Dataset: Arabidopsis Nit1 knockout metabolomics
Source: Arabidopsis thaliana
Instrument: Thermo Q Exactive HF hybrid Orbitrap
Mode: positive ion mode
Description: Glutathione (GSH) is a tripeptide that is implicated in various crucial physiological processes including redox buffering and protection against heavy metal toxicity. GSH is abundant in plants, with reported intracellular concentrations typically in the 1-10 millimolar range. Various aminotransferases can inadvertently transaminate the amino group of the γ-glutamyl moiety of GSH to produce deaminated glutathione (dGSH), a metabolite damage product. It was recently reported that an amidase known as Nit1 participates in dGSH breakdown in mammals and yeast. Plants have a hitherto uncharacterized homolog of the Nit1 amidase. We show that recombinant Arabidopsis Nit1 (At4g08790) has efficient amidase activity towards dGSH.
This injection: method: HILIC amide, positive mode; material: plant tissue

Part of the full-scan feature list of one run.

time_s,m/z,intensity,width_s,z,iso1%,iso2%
457,342.1764,1.6e6,7,1,17,-
457,114.0374,1.5e6,6,-,-,-
457,324.0758,1.3e6,5,-,-,-
457,130.0323,1.3e6,6,-,-,-
457,441.0682,1.3e6,5,-,-,-
457,182.0786,8.5e5,3,-,-,-
457,210.1103,5.7e5,2,-,-,-
457,286.1401,5.5e5,6,-,-,-
457,180.0494,5.5e5,7,-,-,-
458,154.1679,1.9e6,5,-,-,-
458,347.1318,2.7e6,6,1,15,-
458,162.0407,2.5e6,4,-,-,-
458,215.1393,2.2e6,7,-,-,-
458,182.0306,2.1e6,6,-,-,-
458,118.0322,1.6e6,7,-,-,-
458,257.0635,1.4e6,3,-,-,-
458,217.0508,1.4e6,4,-,-,-
458,128.0530,8.9e5,6,-,-,-
458,205.0685,6.1e5,6,-,-,-
458,213.0373,5.1e6,3,1,7,-
458,240.0505,1.9e6,6,1,12,-
458,240.0846,1.4e6,6,-,-,-
458,87.0442,1.2e6,4,-,-,-
458,162.1126,9.7e5,4,-,-,-
458,86.0602,9.5e5,4,-,-,-
458,87.0265,6.5e5,13,-,-,-
459,198.0975,1.3e6,4,-,-,-
459,212.0532,1.3e6,3,-,-,-
459,308.1223,1.2e6,3,-,-,-
459,111.0919,6.9e5,17,-,-,-
459,160.0970,3.0e6,4,1,6,-
459,81.0216,2.1e6,7,-,-,-
459,81.0231,1.3e6,7,-,-,-
459,218.1026,1.1e6,6,-,-,-
459,316.1606,1.1e6,5,-,-,-
459,364.0862,9.4e5,3,-,-,-
459,483.1137,6.5e5,6,-,-,-
459,246.0976,5.6e5,3,-,-,-
459,342.1046,5.4e5,2,-,-,-
460,298.1153,5.7e5,3,-,-,-
460,227.1393,2.6e6,4,-,-,-
460,337.0901,2.3e6,3,1,6,-
460,154.1557,1.1e6,3,-,-,-
460,175.1406,1.0e6,3,-,-,-
461,147.0669,2.7e6,34,-,-,-
461,160.0793,1.9e6,39,-,-,-
461,466.0465,1.0e6,2,-,-,-
461,87.0919,7.1e5,30,-,-,-
461,101.0422,6.3e5,20,-,-,-
461,256.0820,3.5e6,3,1,13,-
461,263.0743,2.3e6,3,-,-,-
461,118.0653,1.7e6,4,-,-,-
461,124.0395,1.0e6,4,-,-,-
461,278.0639,9.6e5,2,-,-,-
461,272.1344,8.9e5,3,-,-,-
461,302.1351,7.9e5,4,-,-,-
461,531.1900,7.2e5,2,-,-,-
461,187.0792,6.6e5,5,-,-,-
461,69.2709,6.4e5,2,-,-,-
461,300.1659,3.1e6,3,1,12,-
461,260.1152,1.5e6,3,-,-,-
461,228.1082,1.5e6,3,-,-,-
461,113.1075,9.3e5,23,-,-,-
461,100.1122,7.5e5,17,-,-,-
461,255.1078,5.9e5,3,-,-,-
461,115.1232,5.6e5,35,-,-,-
462,191.1216,1.4e6,17,-,-,-
462,129.0370,1.1e6,17,-,-,-
462,143.0818,8.3e5,3,-,-,-
462,259.1478,5.4e5,10,-,-,-
462,249.0375,5.1e6,4,-,-,-
462,134.0814,3.8e6,2,1,6,-
462,175.1080,2.2e6,3,1,8,-
462,247.1003,1.3e6,3,1,5,-
462,279.0482,5.5e5,4,-,-,-
463,163.0902,8.2e5,30,-,-,-
463,325.1400,2.5e6,2,1,16,-
463,135.0476,2.2e6,2,-,-,-
463,647.1587,1.7e6,2,1,25,10
463,474.0330,1.3e6,2,1,16,19
463,458.0591,1.1e6,2,-,-,-
463,102.1279,1.1e6,9,1,12,-
463,356.1203,7.0e5,2,-,-,-
463,384.1154,5.5e5,3,-,-,-
464,118.0653,1.8e6,4,-,-,-
464,524.1383,5.6e5,2,1,22,-
465,116.0708,5.0e6,2,-,-,-
465,203.0530,2.7e6,2,1,7,-
465,98.0603,2.2e6,3,-,-,-
465,219.0270,1.2e6,2,-,-,-
465,333.1162,9.7e5,5,1,12,-
465,74.0966,4.9e6,9,-,-,-
465,205.1186,9.7e5,2,-,-,-
465,84.0446,9.4e5,16,-,-,-
465,213.1239,6.2e5,7,1,19,-
466,148.0595,2.1e6,36,-,-,-
466,461.0015,1.5e6,2,-,-,-
466,445.0275,1.4e6,2,1,15,-
466,148.0250,9.8e5,3,-,-,-
466,240.1710,8.4e5,3,-,-,-
466,175.1192,6.3e5,7,-,-,-
466,292.2024,6.1e5,2,-,-,-
466,178.9930,5.7e5,19,-,-,-
466,467.1605,5.7e5,2,-,-,-
466,202.1191,5.7e5,6,-,-,-
466,130.1592,5.4e5,41,1,7,-
466,214.0804,7.4e5,6,-,-,-
467,400.1469,7.4e5,3,-,-,-
467,334.1878,6.6e5,2,1,16,-
468,122.0813,4.8e6,2,1,4,-
468,118.0864,3.2e6,2,-,-,-
468,116.0708,2.7e6,6,-,-,-
468,231.1706,1.4e6,3,1,11,-
468,84.0446,1.1e6,7,-,-,-
468,229.0323,1.2e6,3,1,8,-
468,245.0061,6.9e5,3,-,-,-
469,321.1160,2.0e6,2,1,14,-
469,118.0653,1.9e6,7,-,-,-
469,220.1182,1.2e6,2,1,12,-
469,337.0900,1.2e6,2,1,9,-
469,187.1080,1.0e6,2,-,-,-
469,468.2346,7.5e5,2,-,-,-
470,382.1727,9.7e5,3,1,13,-
470,323.1640,8.2e5,3,1,13,-
470,67.5229,7.9e5,3,-,-,-
470,292.0797,5.8e5,2,-,-,-
470,67.5240,5.6e5,3,-,-,-
470,235.1115,8.1e5,3,1,14,-
471,118.0864,3.3e6,6,-,-,-
471,437.1497,2.1e6,2,1,29,-
471,261.1086,1.4e6,3,1,14,-
471,459.1317,6.2e5,2,-,-,-
471,243.1821,5.7e5,3,-,-,-
472,222.1163,3.3e6,2,1,9,5
472,169.0974,1.6e6,7,-,-,-
472,314.1828,1.5e6,3,1,11,-
472,118.0653,1.7e6,5,-,-,-
472,355.1142,1.0e6,3,-,-,-
472,213.0987,8.9e5,2,-,-,-
473,377.0961,7.1e5,3,1,20,-
473,300.1083,6.4e5,3,1,14,-
473,138.0552,5.7e5,3,-,-,-
473,464.2876,2.0e6,3,1,27,-
473,484.1433,9.9e5,3,1,20,-
473,500.1174,7.0e5,3,1,15,-
474,292.2024,1.9e6,3,1,16,-
474,200.1033,1.4e6,3,1,9,-
474,244.1660,1.2e6,2,1,11,-
474,233.1864,6.8e5,15,-,-,-
474,247.1292,5.8e5,2,-,-,-
474,431.1854,5.4e5,4,1,22,-
474,220.1183,1.6e6,2,1,10,-
474,84.0446,1.0e6,3,1,6,-
474,204.0871,9.4e5,2,-,-,-
475,248.1133,3.9e6,2,1,10,-
475,230.1027,1.5e6,2,-,-,-
475,129.0370,8.4e5,26,-,-,-
475,180.0692,9.1e5,3,1,8,-
475,228.0981,7.9e5,2,-,-,-
475,217.1549,6.6e5,3,1,11,-
476,161.0923,4.0e6,3,1,7,-
476,74.0966,4.0e6,5,-,-,-
476,234.1088,1.1e6,2,-,-,-
476,132.0769,2.0e6,1,-,-,-
477,269.1843,3.1e6,2,-,-,-
477,157.0778,6.3e5,2,-,-,-
477,173.0518,5.5e5,2,-,-,-
477,189.1236,2.9e6,3,1,9,-
477,227.1141,2.5e6,3,1,11,-
477,136.0928,1.9e6,3,-,-,-
477,214.1020,6.8e5,17,-,-,-
477,216.0949,5.5e5,12,-,-,-
478,91.0584,4.3e6,1,-,-,-
478,252.1445,3.7e6,2,1,9,-
478,163.1331,2.1e6,37,-,-,-
478,323.1242,1.3e6,3,1,15,-
478,258.1453,7.3e5,3,-,-,-
478,303.1380,1.2e6,3,-,-,-
479,648.1426,3.7e6,4,1,28,11
479,144.0657,2.1e6,3,1,4,-
479,86.0602,1.3e6,3,-,-,-
479,235.1115,9.9e5,2,-,-,-
479,206.0849,8.9e5,2,-,-,-
479,286.1766,7.6e5,3,-,-,-
479,365.1826,6.4e5,2,-,-,-
479,249.0375,3.1e6,4,1,9,-
479,332.1458,2.6e6,3,1,15,-
479,116.0708,2.0e6,8,-,-,-
479,300.1295,1.4e6,2,1,11,-
479,265.0680,1.1e6,3,-,-,-
479,170.1178,8.5e5,44,-,-,-
479,188.1283,7.3e5,19,-,-,-
479,351.1270,5.8e5,3,-,-,-
479,337.1402,5.6e5,3,-,-,-
479,185.1764,2.3e6,3,1,10,-
479,304.1774,2.2e6,3,1,17,-
479,158.1654,1.4e6,3,1,5,-
480,118.0653,1.6e6,7,-,-,-
480,198.0877,1.2e6,2,1,4,13
480,214.0804,8.5e5,12,-,-,-
481,74.0966,3.6e6,5,-,-,-
481,129.1024,2.0e6,16,1,7,-
481,191.1216,8.7e5,8,1,8,-
482,275.1241,2.0e6,2,1,11,-
483,374.1662,1.4e6,3,1,14,-
483,266.1602,1.0e6,5,1,12,-
483,408.0999,4.6e6,2,1,13,6
483,302.1450,3.8e6,2,1,9,-
483,429.0292,3.8e6,3,1,15,14
483,330.1763,2.4e6,2,1,11,-
483,205.1186,1.6e6,3,1,7,-
483,148.0970,1.4e6,3,-,-,-
483,265.1221,1.1e6,2,1,12,-
483,123.0653,1.1e6,2,-,-,-
483,391.0733,1.0e6,2,1,18,-
483,183.0743,1.0e6,3,-,-,-
483,285.1184,1.0e6,3,-,-,-
483,480.1211,5.7e5,2,-,-,-
484,130.0501,3.7e6,2,-,-,-
484,129.0659,7.1e5,2,-,-,-
484,214.1013,6.2e5,8,-,-,-
484,146.0812,1.2e6,2,1,7,-
484,212.0228,7.1e5,3,-,-,-
484,77.0390,5.8e5,28,-,-,-
485,279.0481,4.7e6,3,1,8,6
485,258.1188,2.0e6,3,1,8,-
485,223.0815,6.7e5,3,-,-,-
485,351.1267,6.1e5,3,1,8,-
485,192.0691,3.9e6,3,1,10,4
485,191.1029,2.6e6,3,1,8,-
485,395.1931,9.7e5,4,1,22,-
485,118.0864,2.9e6,3,-,-,-
485,134.0973,6.8e5,1,-,-,-
486,880.0810,1.1e6,3,-,-,-
486,879.6804,9.9e5,3,-,-,-
486,880.2818,7.8e5,3,-,-,-
486,233.0924,3.2e6,4,1,14,-
486,74.0602,3.1e6,1,-,-,-
486,134.0974,2.1e6,2,-,-,-
486,879.8809,1.2e6,3,1,12,-
486,83.0605,8.6e5,3,-,-,-
487,84.0445,1.4e6,3,-,-,-
487,404.1769,1.2e6,2,-,-,-
487,112.0871,6.8e5,3,-,-,-
487,189.1236,2.5e6,2,1,9,-
487,287.0701,1.4e6,3,-,-,-
487,185.1763,1.1e6,3,-,-,-
487,330.1399,7.5e5,4,-,-,-
487,200.1761,7.2e5,3,-,-,-
488,197.0899,4.6e6,3,1,9,-
488,249.0375,4.3e6,5,-,-,-
488,213.0640,3.2e6,3,1,6,7
488,217.1186,2.0e6,2,1,10,-
488,142.0477,1.1e6,3,-,-,-
488,156.1134,9.5e5,37,-,-,-
488,112.0758,7.4e5,2,-,-,-
488,188.0920,5.9e5,2,-,-,-
488,70.0653,5.8e5,5,-,-,-
488,280.0853,1.2e6,3,-,-,-
488,121.0626,1.0e6,3,-,-,-
488,164.0920,7.4e5,3,-,-,-
489,248.0323,2.5e6,3,-,-,-
489,232.0583,1.2e6,3,-,-,-
489,210.0964,1.1e6,3,-,-,-
489,162.0949,9.3e5,3,-,-,-
489,329.1349,7.5e5,2,-,-,-
489,221.0959,1.4e6,3,1,13,-
489,187.1080,1.3e6,3,-,-,-
489,230.0825,1.0e6,4,-,-,-
489,246.0564,9.0e5,4,-,-,-
489,177.0872,8.1e5,3,-,-,-
489,243.0746,7.6e5,3,-,-,-
489,227.1007,7.1e5,3,-,-,-
489,306.0489,5.5e5,2,-,-,-
489,214.0804,7.0e5,11,-,-,-
490,173.0924,4.0e6,2,1,8,-
490,203.1142,3.7e6,3,1,8,15
490,293.0848,1.1e6,3,1,9,-
490,219.0979,8.2e5,5,-,-,-
490,564.1991,8.0e5,3,1,30,-
490,229.0324,6.4e5,2,-,-,-
490,286.0927,2.0e6,5,1,13,-
490,244.0949,1.9e6,2,1,8,-
490,233.1133,1.6e6,6,-,-,-
490,147.0766,1.5e6,8,-,-,-
490,175.1192,1.3e6,9,-,-,-
490,193.0822,8.6e5,6,-,-,-
490,335.0953,8.1e5,9,-,-,-
490,351.0695,6.7e5,6,1,14,-
490,305.0276,6.6e5,3,-,-,-
490,289.0535,6.0e5,3,-,-,-
490,381.0799,5.4e5,5,-,-,-
491,365.1062,1.0e6,4,1,17,-
492,247.1292,7.0e5,2,-,-,-
492,165.0873,6.2e5,7,-,-,-
493,161.0923,9.7e5,2,-,-,-
494,74.0966,3.3e6,7,-,-,-
494,92.0371,5.5e5,4,-,-,-
494,294.0380,1.5e6,3,1,11,7
494,518.1190,1.4e6,4,1,23,11
495,278.0640,2.0e6,3,1,11,-
495,64.0190,1.8e6,3,-,-,-
495,64.0201,1.1e6,3,-,-,-
495,76.0394,3.4e6,1,-,-,-
495,73.0289,5.6e5,3,-,-,-
495,118.0866,3.0e6,2,-,-,-
495,74.0967,2.7e6,2,-,-,-
495,331.1505,1.3e6,3,1,20,-
495,185.1763,6.7e5,4,-,-,-
496,388.1357,1.6e6,2,-,-,-
496,157.0974,1.1e6,3,-,-,-
496,115.0868,9.1e5,3,-,-,-
496,170.1654,8.9e5,3,-,-,-
496,214.0778,8.2e5,24,-,-,-
496,158.0814,5.9e5,3,-,-,-
496,77.0390,5.5e5,4,-,-,-
497,118.0653,1.7e6,6,-,-,-
497,85.0283,5.5e5,2,-,-,-
497,312.1307,7.0e5,3,-,-,-
498,254.1139,2.3e6,2,1,14,-
498,251.1063,1.7e6,3,1,16,-
498,143.0817,8.9e5,2,-,-,-
498,383.0773,7.9e5,6,-,-,-
498,256.1026,7.8e5,3,-,-,-
498,176.0920,7.4e5,2,-,-,-
498,125.0711,7.2e5,6,-,-,-
498,258.1095,5.7e5,3,-,-,-
498,527.1590,4.0e6,3,1,17,6
498,388.1819,3.6e6,5,1,18,3
498,462.1825,3.2e6,3,1,22,-
498,347.0954,2.0e6,2,1,12,-
498,509.1485,1.5e6,2,1,17,-
498,543.1330,8.4e5,3,-,-,-
498,400.1454,8.0e5,2,-,-,-
498,204.0870,7.3e5,3,-,-,-
498,263.0879,7.2e5,3,-,-,-
498,92.0370,6.1e5,2,-,-,-
499,342.1400,5.1e6,3,1,17,-
499,522.2036,1.8e6,3,1,22,-
499,363.0692,7.7e5,2,-,-,-
499,198.0975,4.9e6,3,1,6,-
499,259.0816,3.1e6,3,1,13,-
499,69.0337,2.8e6,3,1,2,-
499,307.1028,2.3e6,3,1,14,-
499,99.0442,2.3e6,3,-,-,-
499,90.0357,1.9e6,3,-,-,-
499,300.1293,1.8e6,3,1,6,-
499,109.0286,1.7e6,3,-,-,-
499,168.0657,1.2e6,3,-,-,-
499,90.0374,1.1e6,3,-,-,-
499,115.0392,9.6e5,2,-,-,-
499,243.0268,8.8e5,2,-,-,-
499,271.0816,7.8e5,3,-,-,-
499,214.1022,7.1e5,10,-,-,-
499,277.0922,6.9e5,3,-,-,-
499,260.0535,6.1e5,3,-,-,-
500,504.1929,2.3e6,2,1,22,-
500,252.1445,1.1e6,3,-,-,-
500,261.1085,1.1e6,3,-,-,-
500,184.0737,1.0e6,4,-,-,-
500,246.1453,7.3e5,2,-,-,-
500,518.1191,3.5e6,3,1,22,12
500,144.0657,1.5e6,3,-,-,-
500,234.0976,1.1e6,3,-,-,-
500,116.0708,1.6e6,13,-,-,-
501,148.0793,1.8e6,3,-,-,-
501,90.0551,1.3e6,5,-,-,-
501,128.0708,9.7e5,6,-,-,-
501,130.0864,7.0e5,3,-,-,-
501,707.2229,6.2e5,5,-,-,-
501,91.2745,5.7e5,5,-,-,-
501,379.1039,1.4e6,3,1,16,-
501,195.0690,9.3e5,2,-,-,-
502,354.0792,1.5e6,3,-,-,-
502,216.0668,7.4e5,3,-,-,-
502,402.1800,7.3e5,2,1,19,-
503,153.0759,4.1e6,2,1,5,-
503,540.1931,1.6e6,2,1,26,-
503,245.1135,1.6e6,3,1,13,-
503,360.1868,4.4e6,3,1,15,3
503,315.1289,2.1e6,3,1,11,-
503,117.0548,1.7e6,3,-,-,-
504,214.0803,6.3e5,4,-,-,-
505,174.0763,2.7e6,3,1,8,-
505,213.0849,1.1e6,3,-,-,-
505,249.1084,8.3e5,4,-,-,-
505,173.0923,7.0e5,4,-,-,-
505,229.0588,5.5e5,3,-,-,-
505,74.0966,3.0e6,24,-,-,-
505,175.1192,8.6e5,8,-,-,-
505,192.0869,7.3e5,2,-,-,-
505,233.1863,5.6e5,6,1,9,-
506,187.1080,2.3e6,2,1,21,-
506,227.1006,1.1e6,2,1,9,-
506,243.0745,6.6e5,2,-,-,-
506,146.1421,2.0e6,2,-,-,-
506,114.1028,8.2e5,2,-,-,-
506,335.0952,8.1e5,2,-,-,-
506,351.0693,5.9e5,2,-,-,-
506,180.0691,3.7e6,2,1,9,-
